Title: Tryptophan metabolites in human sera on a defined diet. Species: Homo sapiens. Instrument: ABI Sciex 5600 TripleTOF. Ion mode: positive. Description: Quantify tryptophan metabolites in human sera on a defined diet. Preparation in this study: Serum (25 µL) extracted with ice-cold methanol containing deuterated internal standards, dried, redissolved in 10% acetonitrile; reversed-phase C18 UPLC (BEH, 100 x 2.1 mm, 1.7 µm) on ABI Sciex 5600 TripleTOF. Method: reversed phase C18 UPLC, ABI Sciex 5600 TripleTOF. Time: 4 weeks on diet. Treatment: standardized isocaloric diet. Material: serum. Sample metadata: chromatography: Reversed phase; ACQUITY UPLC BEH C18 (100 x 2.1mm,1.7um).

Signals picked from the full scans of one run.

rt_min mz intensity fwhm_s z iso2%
7.63 135.057 6.6e1 28 - -
7.67 123.091 9.4e2 11 - -
7.67 151.091 8.4e2 9 - -
7.67 211.157 8.3e2 11 - -
7.67 269.167 6.1e2 34 - -
7.67 95.093 4.1e2 11 - -
7.67 141.104 3.4e2 14 - -
7.67 257.165 3.3e2 11 - -
7.67 295.187 3.3e2 11 - -
7.67 105.079 2.5e2 11 - -
7.67 129.081 2.3e2 14 - -
7.67 81.076 2.3e2 11 - -
7.67 140.106 2.2e2 67 - -
7.67 279.152 2.2e2 28 - -
7.67 130.098 1.9e2 11 - -
7.67 234.118 1.7e2 46 - -
7.67 119.098 1.7e2 18 - -
7.67 268.133 1.6e2 18 - -
7.67 110.070 1.5e2 94 - -
7.67 111.971 1.4e2 14 - -
7.67 121.112 1.3e2 37 - -
7.67 358.244 1.2e2 30 - -
7.67 141.083 1.2e2 14 - -
7.67 274.126 1.0e2 28 - -
7.67 83.945 8.7e1 23 - -
7.71 155.122 6.6e2 9 - -
7.71 239.116 3.3e2 34 - -
7.71 137.109 2.8e2 9 - -
7.71 156.981 1.9e2 37 - -
7.74 361.266 9.1e2 14 - -
7.74 391.334 9.0e2 18 1 -
7.74 141.972 6.5e2 11 - -
7.74 113.973 6.4e2 28 - -
7.74 279.128 5.0e2 18 - -
7.74 369.396 4.9e2 67 - -
7.74 183.100 4.8e2 14 - -
7.74 186.976 4.6e2 30 - -
7.74 279.197 3.2e2 16 - -
7.74 94.973 3.1e2 34 - -
7.74 99.977 3.1e2 90 - -
7.74 123.067 2.9e2 23 - -
7.74 131.980 2.8e2 28 - -
7.74 194.137 2.6e2 92 - -
7.74 161.028 2.3e2 14 - -
7.74 138.992 2.1e2 34 - -
7.74 98.991 1.9e2 23 - -
7.74 136.125 1.8e2 51 - -
7.74 175.995 1.8e2 87 - -
7.74 113.045 1.4e2 28 - -
7.74 84.050 1.4e2 48 - -
7.74 161.113 1.0e2 74 - -
7.74 151.937 9.2e1 25 - -
7.74 104.079 6.7e1 14 - -
7.78 53.017 3.7e2 48 - -
7.78 72.942 3.0e2 287 - -
7.78 257.217 2.5e2 14 - -
7.78 223.158 2.4e2 21 - -
7.78 336.169 7.9e1 48 - -
7.78 184.905 6.8e1 28 - -
7.78 277.174 6.5e1 16 - -
7.78 68.998 6.3e1 48 - -
7.86 97.969 4.8e2 21 - -
7.86 69.998 3.1e2 71 - -
7.86 303.922 9.4e1 32 - -
7.86 167.088 8.8e1 23 - -
7.90 186.078 9.4e2 30 - -
7.90 188.092 7.4e2 12 - -
7.90 98.969 7.4e2 78 - -
7.90 241.281 7.3e2 14 - -
7.90 217.130 5.6e2 34 - -
7.90 197.137 5.5e2 14 - -
7.90 235.194 5.4e2 14 - -
7.90 149.038 5.2e2 9 - -
7.90 479.343 5.1e2 12 - -
7.90 327.119 4.8e2 14 - -
7.90 313.182 4.7e2 25 - -
7.90 143.973 4.6e2 53 - -
7.90 190.954 4.4e2 28 - -
7.90 239.152 3.8e2 21 - -
7.90 100.965 3.7e2 51 - -
7.90 108.090 3.2e2 85 - -
7.90 157.983 2.8e2 48 - -
7.90 171.167 2.7e2 28 - -
7.90 120.092 2.4e2 16 - -
7.90 103.964 1.8e2 28 - -
7.90 225.984 1.8e2 32 - -
7.90 151.127 1.6e2 46 - -
7.90 97.072 1.4e2 7 - -
7.90 118.133 1.4e2 94 - -
7.90 265.174 1.4e2 23 - -
7.90 93.077 1.4e2 12 - -
7.90 253.210 1.4e2 9 - -
7.90 211.160 1.3e2 14 - -
7.90 102.022 1.2e2 37 - -
7.90 144.080 1.1e2 28 - -
7.90 108.970 9.2e1 21 - -
7.90 91.512 8.4e1 28 - -
7.90 86.067 8.1e1 90 - -
7.94 312.255 5.5e2 14 - -
8.01 303.170 7.1e2 11 - -
8.01 267.190 1.6e2 14 - -
8.01 186.005 9.0e1 94 - -
8.01 228.221 7.5e1 21 - -
8.05 405.296 6.9e2 16 - -
8.05 233.105 4.6e2 16 - -
8.05 383.312 2.7e2 11 - -
8.05 406.204 2.6e2 7 - -
8.05 137.109 2.5e2 14 - -
8.05 149.074 2.1e2 18 - -
8.05 265.138 2.0e2 16 - -
8.05 241.133 1.5e2 28 - -
8.05 154.982 1.2e2 55 - -
8.05 329.196 1.1e2 18 - -
8.05 172.009 1.1e2 57 - -
8.05 270.311 1.0e2 80 - -
8.09 109.111 7.9e2 9 - -
8.09 155.122 5.4e2 14 - -
8.09 278.205 4.1e2 18 - -
8.09 220.137 3.2e2 64 - -
8.09 183.099 7.8e1 18 - -
8.13 385.233 4.6e2 7 - -
8.13 151.091 2.4e2 21 - -
8.13 279.192 2.3e2 28 - -
8.13 251.156 2.0e2 14 - -
8.13 327.183 1.7e2 14 - -
8.13 302.175 1.6e2 18 - -
8.13 171.097 1.5e2 39 - -
8.13 325.203 1.4e2 41 - -
8.13 225.283 1.4e2 62 - -
8.13 141.083 1.3e2 23 - -
8.13 212.903 1.2e2 23 - -
8.13 209.103 1.1e2 11 - -
8.13 153.071 1.1e2 9 - -
8.13 158.018 9.8e1 85 - -
8.13 201.030 9.0e1 14 - -
8.13 250.208 8.6e1 16 - -
8.13 172.113 8.0e1 18 - -
8.13 81.943 7.4e1 23 - -
8.17 283.186 1.1e3 14 - -
8.17 267.151 1.0e3 18 - -
8.17 139.089 6.7e2 9 - -
8.17 227.154 5.9e2 14 - -
8.17 153.143 5.4e2 9 - -
8.17 213.135 3.8e2 9 - -
8.17 205.108 2.8e2 23 - -
8.17 181.141 2.4e2 18 - -
8.17 114.101 2.0e2 41 - -
8.17 101.949 1.1e2 78 - -
8.17 83.946 7.0e1 28 - -
8.17 143.048 6.6e1 18 - -
8.17 158.170 5.4e1 23 - -
8.20 124.976 8.7e2 41 - -
8.20 115.974 7.1e2 44 - -
8.20 177.109 4.4e2 7 - -
8.20 208.966 4.2e2 69 - -
8.20 235.121 3.4e2 11 - -
8.20 183.123 2.7e2 18 - -
8.20 187.080 2.6e2 9 - -
8.20 182.981 2.1e2 18 - -
8.20 172.995 2.1e2 30 - -
8.20 170.136 2.1e2 16 - -
8.20 128.084 2.0e2 21 - -
8.20 135.958 1.9e2 51 - -
8.20 239.264 1.9e2 23 - -
8.20 122.975 1.8e2 60 - -
8.20 169.103 1.8e2 9 - -
8.20 107.094 1.8e2 18 - -
8.20 243.913 1.7e2 25 - -
8.20 127.972 1.7e2 18 - -
8.20 191.955 1.7e2 9 - -
8.20 199.115 1.6e2 32 - -
8.20 141.070 1.5e2 12 - -
8.20 137.073 1.4e2 30 - -
8.20 193.938 1.4e2 23 - -
8.20 116.984 1.4e2 67 - -
8.20 138.001 1.3e2 74 - -
8.20 145.063 1.1e2 53 - -
8.20 399.249 1.1e2 18 - -
8.24 237.139 4.4e2 14 - -
8.24 222.172 3.1e2 16 - -
8.24 271.234 2.5e2 11 - -
8.24 133.114 1.1e2 11 - -
8.28 281.169 3.6e2 16 - -
8.28 133.942 1.9e2 16 - -
8.28 155.099 1.8e2 30 - -
8.28 178.142 1.4e2 39 - -
8.28 140.001 1.4e2 41 - -
8.28 181.108 1.3e2 18 - -
8.28 100.941 1.2e2 30 - -
8.28 131.963 1.1e2 32 - -
8.28 177.073 1.0e2 21 - -
8.28 358.244 1.0e2 16 - -
8.28 116.081 7.9e1 23 - -
8.32 197.138 4.9e2 14 - -
8.36 301.158 3.5e2 9 - -
8.36 266.203 3.2e2 7 - -
8.36 121.112 2.6e2 16 - -
8.36 305.192 1.7e2 48 - -
8.36 252.188 1.5e2 18 - -
8.36 123.127 8.1e1 21 - -
